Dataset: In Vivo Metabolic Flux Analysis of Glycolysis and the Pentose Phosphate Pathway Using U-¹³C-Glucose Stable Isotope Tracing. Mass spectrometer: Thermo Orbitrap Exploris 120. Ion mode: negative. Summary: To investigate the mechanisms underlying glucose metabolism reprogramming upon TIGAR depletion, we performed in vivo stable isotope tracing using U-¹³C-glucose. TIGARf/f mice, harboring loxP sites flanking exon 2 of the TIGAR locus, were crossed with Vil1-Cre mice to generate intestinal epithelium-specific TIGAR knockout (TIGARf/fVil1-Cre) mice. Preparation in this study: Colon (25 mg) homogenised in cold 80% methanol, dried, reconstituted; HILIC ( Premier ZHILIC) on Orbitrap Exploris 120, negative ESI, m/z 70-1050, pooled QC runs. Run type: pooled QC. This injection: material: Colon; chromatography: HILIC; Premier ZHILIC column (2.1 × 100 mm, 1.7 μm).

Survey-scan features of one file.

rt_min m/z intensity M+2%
5.15 674.0272 2.9e5 -
5.15 924.0396 2.9e5 -
5.16 993.6550 8.5e5 -
5.16 809.1549 1.5e6 8
5.16 831.1358 1.4e6 11
5.16 847.1059 6.8e5 14
5.16 687.1060 5.0e5 -
5.17 580.1214 1.6e6 6
5.17 426.9863 5.4e5 -
5.17 408.9759 3.4e5 9
5.18 936.1456 4.7e6 10
5.18 958.1275 1.7e6 11
5.18 442.0727 1.3e6 3
5.18 974.1017 5.6e5 18
5.18 735.1761 4.4e5 17
5.18 814.0980 4.2e5 10
5.18 795.1965 3.0e5 11
5.18 458.0472 3.0e5 -
5.18 407.0125 3.0e5 -
5.19 620.1004 9.9e5 8
5.19 547.0827 2.2e7 5
5.19 843.1090 4.1e6 8
5.19 571.0281 4.1e5 -
5.20 569.0646 5.8e6 5
5.20 585.0386 2.3e6 10
5.20 859.0821 1.6e6 16
5.20 865.0912 1.5e6 8
5.20 881.0652 1.3e6 15
5.20 878.0450 3.4e5 12
5.20 876.1476 3.1e5 17
5.21 724.0840 3.7e5 -
5.21 740.0579 3.5e5 -
5.22 428.0572 1.6e6 3
5.22 777.2059 5.1e5 10
5.22 444.0314 4.7e5 9
5.22 450.0391 3.3e5 -
5.22 602.1033 3.0e5 -
5.25 636.1990 7.0e5 7
5.29 504.0771 3.9e5 -
5.29 478.0480 4.2e5 4
